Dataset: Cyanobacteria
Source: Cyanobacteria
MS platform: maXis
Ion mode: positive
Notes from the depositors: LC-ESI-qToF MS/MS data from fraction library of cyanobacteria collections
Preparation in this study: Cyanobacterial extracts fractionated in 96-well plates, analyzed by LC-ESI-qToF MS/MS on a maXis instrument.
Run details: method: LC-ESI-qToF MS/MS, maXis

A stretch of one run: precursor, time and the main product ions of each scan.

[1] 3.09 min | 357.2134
[303.2282, 100]; [121.1008, 73]; [337.2363, 67]; [268.2077, 62]; [201.1594, 57]; [133.0969, 52]; [145.0985, 51]; [257.2229, 49]; [183.1199, 48]; [304.2299, 47]

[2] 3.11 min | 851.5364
[437.2508, 100]; [438.2545, 29]; [405.2267, 20]; [406.2259, 12]; [439.2590, 11]; [488.2957, 8]; [435.2354, 7]; [466.3084, 7]; [419.2373, 7]; [434.2218, 7]

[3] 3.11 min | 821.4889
[437.2506, 100]; [407.2031, 31]; [419.2377, 31]; [438.2519, 26]; [409.2202, 21]; [405.2203, 18]; [436.2337, 15]; [433.2177, 15]; [467.3112, 14]; [421.2504, 13]

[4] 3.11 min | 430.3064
[413.2839, 100]; [340.1896, 96]; [146.1010, 92]; [207.1000, 81]; [411.1820, 73]; [209.1229, 72]; [189.1240, 69]; [159.1165, 67]; [412.2825, 66]; [161.1323, 64]

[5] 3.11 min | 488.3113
[373.2349, 100]; [471.2378, 95]; [470.2769, 92]; [109.1079, 81]; [169.0995, 81]; [367.2376, 76]; [409.1512, 74]; [404.6786, 73]; [426.7407, 73]; [245.1209, 70]

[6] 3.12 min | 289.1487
[287.1223, 100]; [287.2049, 59]; [145.0936, 53]; [91.0543, 47]; [229.1170, 40]; [151.0728, 39]; [213.1080, 33]; [208.0863, 32]; [220.0864, 32]; [273.0751, 32]

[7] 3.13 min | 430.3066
[412.2800, 100]; [197.1280, 66]; [109.0981, 65]; [255.0985, 62]; [277.1104, 62]; [147.1163, 61]; [351.1723, 60]; [353.1257, 58]; [353.2267, 56]; [281.1006, 53]

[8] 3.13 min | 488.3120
[470.2920, 100]; [387.2114, 97]; [231.1321, 77]; [420.7095, 58]; [120.0906, 55]; [479.8007, 54]; [347.1964, 51]; [152.0668, 48]; [291.1669, 48]; [162.9691, 48]

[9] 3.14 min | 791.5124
[437.2491, 100]; [438.2518, 39]; [377.2285, 24]; [293.1367, 21]; [423.2686, 14]; [375.2084, 13]; [395.2391, 13]; [419.2394, 12]; [436.2366, 12]; [345.1997, 11]

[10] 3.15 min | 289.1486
[229.1200, 100]; [269.2238, 80]; [227.1407, 75]; [109.0981, 61]; [287.2298, 59]; [287.1212, 57]; [168.0801, 42]; [117.0542, 41]; [166.0298, 41]; [111.0373, 40]

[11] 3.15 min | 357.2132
[173.1296, 100]; [133.0992, 94]; [119.0859, 90]; [109.1006, 81]; [215.1773, 76]; [355.1818, 67]; [304.2296, 65]; [187.1465, 64]; [169.0974, 64]; [303.2275, 63]

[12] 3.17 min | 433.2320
[431.1989, 100]; [403.2050, 39]; [345.2043, 36]; [301.2237, 30]; [294.1736, 27]; [417.2274, 27]; [400.2176, 26]; [404.2380, 26]; [145.0980, 26]; [157.0975, 25]

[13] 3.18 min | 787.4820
[435.2337, 100]; [377.2275, 98]; [433.2172, 88]; [437.2497, 74]; [373.1974, 57]; [345.2018, 26]; [375.2109, 24]; [374.2012, 23]; [438.2534, 22]; [434.2236, 17]

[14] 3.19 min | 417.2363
[415.2018, 100]; [357.1983, 60]; [401.2257, 49]; [415.1701, 49]; [321.2424, 46]; [415.2390, 43]; [385.1993, 43]; [161.0926, 41]; [375.1751, 41]; [359.2131, 39]

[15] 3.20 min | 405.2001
[373.1629, 100]; [259.1221, 97]; [403.2427, 72]; [161.0910, 55]; [175.1082, 52]; [331.1146, 47]; [157.0989, 46]; [335.1474, 46]; [375.1814, 46]; [277.1436, 45]

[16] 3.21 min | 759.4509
[377.2287, 100]; [407.2022, 61]; [405.1876, 58]; [373.1964, 34]; [345.2021, 26]; [378.2331, 24]; [361.2330, 20]; [409.2185, 18]; [403.2426, 17]; [421.2552, 17]

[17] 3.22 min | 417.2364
[357.2007, 100]; [385.2005, 68]; [325.1763, 65]; [415.2096, 62]; [415.1730, 44]; [399.2169, 41]; [377.2221, 34]; [261.0812, 29]; [143.0831, 27]; [402.2297, 27]

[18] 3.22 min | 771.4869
[377.2291, 100]; [373.1970, 65]; [417.2241, 61]; [419.2402, 58]; [345.2016, 29]; [374.2007, 20]; [418.2285, 20]; [378.2343, 18]; [361.2335, 17]; [375.2119, 15]

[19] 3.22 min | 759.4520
[377.2287, 100]; [405.1883, 86]; [407.2021, 58]; [373.1990, 37]; [403.2405, 35]; [378.2346, 33]; [405.2596, 32]; [345.2036, 31]; [361.2316, 30]; [406.1895, 27]

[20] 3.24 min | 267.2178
[265.1042, 100]; [169.0988, 63]; [211.1483, 59]; [185.1309, 57]; [209.1292, 53]; [265.1917, 49]; [183.1172, 44]; [147.1139, 39]; [265.1364, 35]; [119.0830, 34]

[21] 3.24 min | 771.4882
[377.2294, 100]; [417.2232, 51]; [345.2025, 32]; [419.2381, 29]; [378.2306, 18]; [373.1980, 18]; [418.2286, 15]; [420.2390, 9]; [421.2480, 9]; [385.1995, 8]

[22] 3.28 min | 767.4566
[377.2288, 100]; [417.2234, 58]; [373.1969, 57]; [345.2015, 26]; [378.2301, 17]; [374.1987, 16]; [419.2389, 15]; [375.2115, 15]; [418.2288, 11]; [359.2184, 10]

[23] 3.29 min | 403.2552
[401.2286, 100]; [401.1876, 95]; [401.1616, 74]; [334.1771, 69]; [245.1455, 69]; [345.0913, 67]; [341.2045, 65]; [167.0340, 63]; [301.1406, 62]; [157.0979, 61]

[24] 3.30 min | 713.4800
[377.2295, 100]; [359.2165, 50]; [361.2321, 28]; [378.2326, 27]; [345.2025, 26]; [357.1998, 14]; [360.2217, 13]; [346.2058, 9]; [379.2354, 6]; [375.2107, 6]

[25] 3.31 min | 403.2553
[401.2289, 100]; [145.0957, 48]; [401.1898, 32]; [332.1828, 30]; [245.1146, 27]; [375.1851, 26]; [363.2524, 25]; [230.0441, 23]; [187.1508, 23]; [359.2239, 23]

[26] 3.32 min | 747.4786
[377.2283, 100]; [393.2232, 54]; [391.2077, 24]; [378.2319, 24]; [345.2032, 23]; [343.1865, 16]; [394.2242, 12]; [359.1852, 12]; [389.1909, 11]; [359.2169, 10]

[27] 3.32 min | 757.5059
[377.2282, 100]; [345.2014, 40]; [378.2314, 33]; [403.2458, 26]; [359.2174, 25]; [290.1839, 15]; [405.1895, 13]; [360.2271, 12]; [401.2258, 12]; [405.2204, 12]

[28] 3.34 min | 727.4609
[377.2299, 100]; [375.2133, 18]; [345.2048, 17]; [378.2321, 16]; [373.1973, 13]; [341.1731, 6]; [359.2162, 6]; [343.1855, 6]; [376.2159, 5]; [215.1037, 5]

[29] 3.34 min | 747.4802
[377.2286, 100]; [391.2080, 32]; [393.2213, 26]; [345.2005, 24]; [378.2363, 22]; [375.2141, 16]; [389.1919, 13]; [373.1987, 13]; [395.2402, 12]; [359.2138, 9]

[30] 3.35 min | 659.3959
[377.2296, 100]; [375.2109, 29]; [345.2018, 22]; [305.1335, 17]; [378.2347, 15]; [343.1851, 13]; [215.1023, 11]; [346.2017, 8]; [376.2166, 8]; [359.2133, 7]

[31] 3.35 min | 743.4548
[377.2279, 100]; [389.1937, 47]; [391.2089, 31]; [393.2256, 26]; [403.2401, 25]; [359.2180, 22]; [343.1844, 20]; [375.2135, 18]; [357.1667, 17]; [404.2461, 16]

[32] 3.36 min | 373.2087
[343.1852, 100]; [341.1700, 79]; [344.1910, 33]; [371.1816, 29]; [342.1741, 29]; [355.1881, 25]; [357.2021, 18]; [215.1044, 17]; [290.1786, 15]; [315.1501, 14]

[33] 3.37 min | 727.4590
[377.2287, 100]; [375.2121, 38]; [373.1973, 20]; [378.2324, 19]; [345.2012, 14]; [343.1867, 12]; [359.2169, 8]; [290.1841, 7]; [376.2132, 7]; [374.2003, 5]

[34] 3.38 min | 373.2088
[343.1855, 100]; [341.1711, 57]; [371.1825, 32]; [342.1753, 31]; [355.1875, 26]; [358.2077, 25]; [357.2005, 25]; [345.2003, 20]; [232.1041, 19]; [344.1904, 16]

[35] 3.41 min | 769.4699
[375.2130, 100]; [417.2244, 83]; [419.2382, 78]; [415.2049, 58]; [377.2312, 44]; [373.1990, 34]; [343.1856, 33]; [359.2214, 30]; [376.2179, 28]; [341.1719, 21]

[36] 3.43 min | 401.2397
[399.2121, 100]; [145.0992, 26]; [280.1399, 24]; [109.1035, 22]; [317.1246, 22]; [380.0284, 22]; [399.6922, 22]; [341.2069, 21]; [362.6626, 21]; [153.0894, 20]

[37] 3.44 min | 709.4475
[359.2177, 100]; [375.2114, 88]; [373.1968, 63]; [357.2014, 28]; [377.2267, 24]; [343.1866, 23]; [360.2186, 19]; [376.2184, 18]; [361.2321, 18]; [374.1964, 15]

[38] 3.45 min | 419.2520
[417.2244, 100]; [357.2393, 26]; [343.2249, 24]; [389.1959, 21]; [361.2219, 21]; [358.2374, 21]; [357.1972, 18]; [375.2451, 18]; [387.2145, 17]; [385.1893, 17]

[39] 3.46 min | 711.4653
[375.2123, 100]; [359.2171, 74]; [361.2333, 43]; [377.2275, 40]; [373.1970, 33]; [376.2169, 26]; [360.2211, 21]; [343.1847, 17]; [357.2035, 15]; [345.1978, 14]

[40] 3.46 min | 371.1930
[341.1660, 100]; [343.1865, 61]; [286.1516, 59]; [355.1831, 45]; [357.2023, 43]; [325.1760, 42]; [287.1577, 33]; [149.0956, 27]; [285.1467, 24]; [231.0961, 23]

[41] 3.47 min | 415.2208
[385.1939, 100]; [357.2021, 64]; [339.2034, 53]; [377.2280, 47]; [375.2097, 45]; [271.1622, 42]; [373.1981, 41]; [331.1493, 40]; [161.0941, 36]; [413.1874, 36]

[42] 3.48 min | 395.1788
[161.0941, 100]; [135.1141, 98]; [157.0975, 74]; [361.1950, 72]; [393.1832, 72]; [393.2886, 69]; [172.0408, 67]; [321.1284, 63]; [353.1573, 61]; [146.1056, 60]

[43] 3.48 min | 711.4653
[375.2130, 100]; [359.2166, 48]; [377.2275, 38]; [373.1953, 35]; [376.2146, 27]; [343.1858, 27]; [361.2346, 24]; [357.2003, 21]; [360.2205, 15]; [374.1990, 11]

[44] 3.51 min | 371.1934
[341.1711, 100]; [286.1530, 65]; [325.1747, 61]; [343.1963, 49]; [342.1693, 43]; [355.1877, 35]; [301.1336, 34]; [357.2017, 29]; [259.1323, 27]; [200.1161, 27]

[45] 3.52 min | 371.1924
[357.2022, 100]; [173.0802, 83]; [341.1664, 81]; [343.1864, 77]; [325.1702, 72]; [355.1836, 59]; [247.1470, 49]; [342.1759, 48]; [369.1683, 45]; [229.0778, 42]

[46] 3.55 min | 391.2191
[389.1928, 100]; [389.2227, 47]; [362.2005, 41]; [359.1852, 39]; [361.1967, 28]; [289.1767, 27]; [199.9696, 26]; [186.1307, 25]; [171.1157, 24]; [330.8847, 24]

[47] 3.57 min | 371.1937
[311.1948, 100]; [357.2012, 92]; [355.1836, 88]; [286.1516, 84]; [340.1807, 83]; [369.1623, 77]; [343.1854, 75]; [341.1700, 70]; [325.1743, 66]; [329.2060, 65]

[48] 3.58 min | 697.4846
[359.2159, 100]; [361.2334, 98]; [363.2493, 46]; [375.2119, 38]; [357.2010, 29]; [345.2419, 23]; [362.2366, 23]; [360.2188, 19]; [346.2412, 18]; [401.2301, 16]

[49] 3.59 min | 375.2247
[373.2337, 100]; [357.2032, 80]; [373.1970, 44]; [343.1859, 43]; [325.1779, 30]; [355.1859, 16]; [358.2057, 15]; [288.1705, 14]; [303.1573, 13]; [231.0973, 12]

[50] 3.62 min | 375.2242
[357.2008, 100]; [373.2301, 96]; [373.1974, 94]; [343.1858, 52]; [358.2040, 36]; [345.1999, 33]; [325.1766, 32]; [341.1734, 29]; [344.1865, 25]; [227.1378, 19]

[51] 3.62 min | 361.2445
[359.2166, 100]; [301.2160, 16]; [157.0987, 16]; [327.1881, 16]; [109.0991, 16]; [145.1027, 14]; [303.2292, 12]; [341.2021, 12]; [189.0889, 10]; [305.2509, 10]

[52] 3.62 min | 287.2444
[269.2231, 100]; [159.1143, 47]; [285.2209, 41]; [199.1444, 29]; [145.0985, 28]; [171.1151, 24]; [121.0989, 23]; [201.1603, 22]; [136.1201, 20]; [173.1277, 20]

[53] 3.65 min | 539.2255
[463.2007, 100]; [284.1654, 98]; [277.1798, 71]; [388.6520, 71]; [180.9725, 70]; [341.1226, 70]; [363.1520, 70]; [189.0901, 69]; [497.1669, 69]; [262.0981, 67]

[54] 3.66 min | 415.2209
[387.2088, 100]; [355.1850, 47]; [377.2251, 36]; [395.2413, 35]; [341.2002, 33]; [359.1956, 33]; [385.1975, 31]; [337.1747, 30]; [275.1656, 29]; [330.1724, 28]

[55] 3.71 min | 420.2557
[387.2143, 100]; [401.2288, 44]; [327.1895, 30]; [341.2081, 29]; [389.2259, 24]; [361.1942, 23]; [217.1144, 21]; [388.2109, 20]; [343.2199, 19]; [345.2337, 18]

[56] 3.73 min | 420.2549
[387.2137, 100]; [401.2306, 67]; [343.2217, 49]; [341.2098, 39]; [388.2141, 30]; [417.2177, 23]; [327.1953, 22]; [418.2239, 19]; [361.2341, 17]; [341.1711, 16]

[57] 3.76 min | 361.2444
[359.2154, 100]; [301.2106, 39]; [343.2213, 31]; [171.1130, 17]; [302.2162, 15]; [327.1549, 15]; [341.2069, 12]; [342.1823, 12]; [344.2380, 12]; [332.1468, 12]

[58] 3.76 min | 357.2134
[355.1881, 100]; [339.1877, 45]; [325.1646, 44]; [327.1920, 39]; [271.1855, 35]; [176.1167, 33]; [355.1487, 33]; [350.1589, 32]; [325.6568, 31]; [260.0179, 29]

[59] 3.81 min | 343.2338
[341.2069, 100]; [278.1381, 14]; [316.6750, 13]; [236.1426, 13]; [177.1346, 13]; [201.1679, 13]; [284.1555, 13]; [175.0773, 11]; [320.1947, 11]; [170.1040, 11]

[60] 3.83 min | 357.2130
[355.1862, 100]; [327.1893, 19]; [295.1665, 11]; [355.2770, 11]; [341.2161, 9]; [326.1855, 8]; [329.2037, 8]; [309.1779, 8]; [328.1969, 7]; [302.2296, 7]

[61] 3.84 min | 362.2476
[360.2223, 100]; [147.1130, 87]; [301.2108, 75]; [218.1330, 68]; [344.2270, 63]; [183.1176, 56]; [223.1411, 55]; [223.1054, 54]; [310.9770, 53]; [185.0991, 51]

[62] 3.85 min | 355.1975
[295.1620, 100]; [327.1903, 36]; [339.1949, 32]; [183.1182, 31]; [325.1759, 28]; [288.9057, 23]; [291.1700, 22]; [109.1020, 21]; [158.1019, 21]; [315.2015, 21]

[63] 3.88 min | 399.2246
[361.2232, 100]; [340.1892, 62]; [211.1436, 52]; [240.1478, 43]; [319.6571, 43]; [217.1259, 43]; [341.2047, 42]; [357.2125, 41]; [347.1220, 41]; [246.1157, 39]

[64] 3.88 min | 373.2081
[371.1838, 100]; [343.1874, 85]; [109.0994, 71]; [333.2063, 65]; [197.1289, 49]; [341.1677, 49]; [107.0860, 49]; [309.0811, 47]; [198.1418, 46]; [314.1828, 46]

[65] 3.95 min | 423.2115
[343.2175, 100]; [375.2093, 93]; [345.2398, 81]; [421.2511, 62]; [357.2051, 61]; [235.1341, 59]; [392.7157, 57]; [321.1844, 55]; [280.1200, 54]; [420.2446, 52]

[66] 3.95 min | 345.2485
[343.2207, 100]; [269.2256, 35]; [325.1712, 21]; [262.0689, 20]; [199.0647, 19]; [287.2437, 19]; [189.1270, 19]; [161.1319, 17]; [222.1282, 17]; [307.1697, 17]

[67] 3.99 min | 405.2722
[403.2438, 100]; [345.2366, 79]; [346.2381, 49]; [403.2045, 40]; [233.1030, 37]; [216.1328, 36]; [269.1099, 34]; [375.2081, 33]; [235.0397, 32]; [342.1781, 32]

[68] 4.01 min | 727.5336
[405.2591, 100]; [343.2232, 92]; [406.2622, 32]; [344.2214, 19]; [403.2493, 16]; [724.4171, 12]; [491.7498, 11]; [341.1797, 11]; [723.4114, 10]; [695.4169, 10]

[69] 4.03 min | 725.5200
[405.2613, 100]; [343.2208, 70]; [341.2068, 52]; [315.1852, 31]; [344.2313, 25]; [723.4065, 22]; [341.1730, 20]; [345.2175, 19]; [342.2099, 16]; [359.1819, 16]

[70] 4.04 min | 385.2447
[325.2107, 100]; [287.2350, 50]; [269.2245, 30]; [326.2124, 29]; [133.1039, 27]; [343.2251, 25]; [177.1260, 17]; [191.1748, 17]; [383.2295, 16]; [175.1082, 15]

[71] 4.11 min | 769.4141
[437.1916, 100]; [438.1945, 29]; [355.1862, 18]; [356.1875, 5]; [439.1967, 4]; [453.1642, 3]; [438.2709, 3]; [454.1724, 3]; [375.2082, 2]

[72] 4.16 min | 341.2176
[339.1930, 100]; [339.2610, 13]; [271.1974, 11]; [310.1777, 10]; [227.1762, 9]; [141.0523, 9]; [321.2394, 9]; [326.2100, 9]; [310.1391, 8]; [160.9226, 8]

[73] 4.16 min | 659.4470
[341.2068, 100]; [342.2080, 25]; [339.1903, 23]; [343.2160, 10]; [225.1319, 5]; [135.1128, 5]; [177.1297, 5]; [274.0740, 5]; [187.1037, 5]; [339.1551, 5]

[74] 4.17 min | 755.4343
[437.1913, 100]; [438.1966, 41]; [341.2097, 26]; [516.7686, 13]; [211.0773, 12]; [387.2320, 12]; [427.7362, 11]; [415.2149, 11]; [149.0581, 11]; [480.2501, 11]

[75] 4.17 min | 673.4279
[341.2071, 100]; [355.1869, 47]; [342.2110, 41]; [357.2007, 22]; [339.1861, 20]; [295.1577, 15]; [437.1921, 14]; [591.2810, 12]; [560.5518, 11]; [245.1147, 10]

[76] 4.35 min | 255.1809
[197.1303, 100]; [213.1610, 49]; [198.1357, 25]; [185.1323, 21]; [235.1189, 18]; [171.1149, 17]; [135.0805, 15]; [166.0736, 14]; [182.1062, 13]; [237.1672, 13]

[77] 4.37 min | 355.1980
[295.1647, 100]; [297.1431, 68]; [325.1814, 38]; [197.1266, 38]; [323.1897, 32]; [324.1601, 32]; [255.1767, 30]; [337.1754, 30]; [171.1127, 28]; [294.1610, 28]

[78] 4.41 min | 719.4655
[387.2485, 100]; [327.2274, 38]; [357.2035, 29]; [355.1843, 23]; [385.2383, 21]; [203.0694, 19]; [401.2276, 17]; [341.2043, 15]; [574.8394, 12]; [532.2937, 12]

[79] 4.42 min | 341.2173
[339.1892, 100]; [261.1419, 42]; [229.1497, 31]; [142.0752, 29]; [283.1330, 27]; [298.2153, 26]; [339.2877, 25]; [238.1071, 25]; [265.2006, 24]; [275.1522, 23]

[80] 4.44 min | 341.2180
[229.1429, 100]; [276.1171, 65]; [339.1911, 65]; [250.1443, 60]; [295.1470, 58]; [133.1019, 58]; [215.1711, 56]; [241.0677, 55]; [208.0086, 53]; [127.1110, 52]

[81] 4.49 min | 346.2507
[344.2258, 100]; [314.1784, 40]; [285.2169, 39]; [258.1562, 33]; [133.0286, 32]; [236.0662, 28]; [140.9601, 28]; [172.1140, 26]; [111.0792, 25]; [179.1379, 25]

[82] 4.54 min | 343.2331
[341.2075, 100]; [251.1371, 15]; [253.2105, 15]; [157.1051, 14]; [172.0748, 14]; [303.2233, 14]; [330.6536, 13]; [250.1445, 13]; [269.2159, 12]; [316.2183, 12]

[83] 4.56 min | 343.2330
[341.2055, 100]; [341.2645, 8]; [267.2271, 7]; [307.1282, 7]; [313.1852, 7]; [324.2319, 7]; [105.0688, 6]; [327.2458, 6]; [305.2336, 6]; [208.0604, 6]

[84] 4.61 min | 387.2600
[385.2318, 100]; [327.2278, 47]; [343.2251, 41]; [341.2069, 35]; [325.2184, 33]; [268.1034, 31]; [246.1160, 30]; [295.0962, 30]; [357.1990, 28]; [368.2224, 27]

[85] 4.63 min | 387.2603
[385.2333, 100]; [327.2270, 63]; [343.2221, 21]; [345.2397, 20]; [328.2269, 19]; [346.2399, 18]; [341.1999, 15]; [338.6788, 14]; [369.1930, 12]; [365.1960, 12]

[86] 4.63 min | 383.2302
[325.2163, 100]; [381.2625, 76]; [306.1735, 50]; [161.0944, 49]; [341.2199, 48]; [204.1488, 47]; [145.1067, 45]; [357.1995, 45]; [308.1758, 44]; [344.1732, 44]

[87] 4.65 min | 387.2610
[385.2344, 100]; [327.2273, 48]; [345.2430, 18]; [357.2025, 15]; [325.2156, 15]; [328.2359, 13]; [273.1455, 8]; [131.0845, 7]; [128.0621, 6]; [341.2067, 6]

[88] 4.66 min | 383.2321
[345.2390, 100]; [327.2344, 98]; [326.2063, 91]; [293.2185, 76]; [109.0954, 70]; [189.1766, 64]; [279.1452, 62]; [171.1102, 60]; [209.1126, 60]; [129.0687, 58]

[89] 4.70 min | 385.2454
[327.2274, 100]; [345.2373, 53]; [383.2208, 31]; [325.2125, 30]; [131.0859, 20]; [328.2363, 18]; [343.2315, 18]; [173.0974, 17]; [341.2038, 15]; [158.1073, 15]

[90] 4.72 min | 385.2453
[345.2345, 100]; [327.2258, 97]; [325.2105, 90]; [383.2181, 69]; [300.1571, 42]; [119.0893, 41]; [297.1200, 40]; [312.6676, 39]; [160.0853, 39]; [346.2549, 39]

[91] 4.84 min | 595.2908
[303.2271, 100]; [301.1788, 98]; [243.1770, 97]; [461.2354, 93]; [163.0657, 92]; [345.2003, 92]; [257.0892, 90]; [540.2725, 90]; [142.0785, 89]; [381.2600, 89]

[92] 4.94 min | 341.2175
[265.1909, 100]; [186.0658, 80]; [301.7834, 78]; [227.0620, 75]; [160.1281, 73]; [339.1877, 71]; [273.1454, 68]; [133.0951, 66]; [286.1452, 65]; [86.8644, 60]

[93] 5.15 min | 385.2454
[325.2096, 100]; [323.1949, 60]; [246.1235, 55]; [327.2281, 55]; [309.1689, 52]; [199.1126, 50]; [383.2094, 50]; [189.0891, 48]; [123.0753, 47]; [161.1297, 47]

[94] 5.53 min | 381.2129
[305.6862, 100]; [199.1556, 99]; [192.1008, 96]; [340.2301, 94]; [211.0601, 91]; [184.1200, 88]; [264.1293, 88]; [323.9099, 88]; [121.1049, 85]; [145.0612, 85]

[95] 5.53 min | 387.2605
[385.2339, 100]; [327.2255, 81]; [345.2360, 60]; [344.2325, 42]; [367.2186, 42]; [240.1049, 41]; [135.0797, 40]; [332.1178, 40]; [344.1660, 40]; [327.1562, 39]

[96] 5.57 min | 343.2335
[341.2067, 100]; [313.2103, 39]; [265.1621, 34]; [171.0244, 32]; [195.1009, 29]; [302.0294, 29]; [127.9947, 28]; [143.0879, 27]; [181.9944, 25]; [119.0819, 24]

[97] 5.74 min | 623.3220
[329.1718, 100]; [371.3341, 85]; [369.1664, 79]; [305.1054, 76]; [435.1822, 76]; [185.1333, 75]; [476.3024, 75]; [509.7931, 73]; [442.6587, 72]; [403.2226, 70]

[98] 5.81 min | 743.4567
[357.2002, 100]; [741.4115, 87]; [358.2063, 74]; [341.2068, 73]; [421.1789, 69]; [325.1787, 58]; [315.1537, 48]; [247.1597, 48]; [249.1035, 47]; [313.1598, 47]

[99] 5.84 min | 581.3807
[351.9674, 100]; [286.9710, 95]; [500.2657, 94]; [521.2578, 94]; [567.3155, 92]; [185.0791, 89]; [515.3354, 87]; [199.1098, 77]; [213.1645, 77]; [311.0477, 77]

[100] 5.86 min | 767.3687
[167.1036, 100]; [329.2039, 97]; [201.1454, 94]; [306.1838, 88]; [105.0689, 83]; [281.0639, 83]; [265.1489, 82]; [341.1702, 82]; [668.2653, 82]; [262.1534, 80]
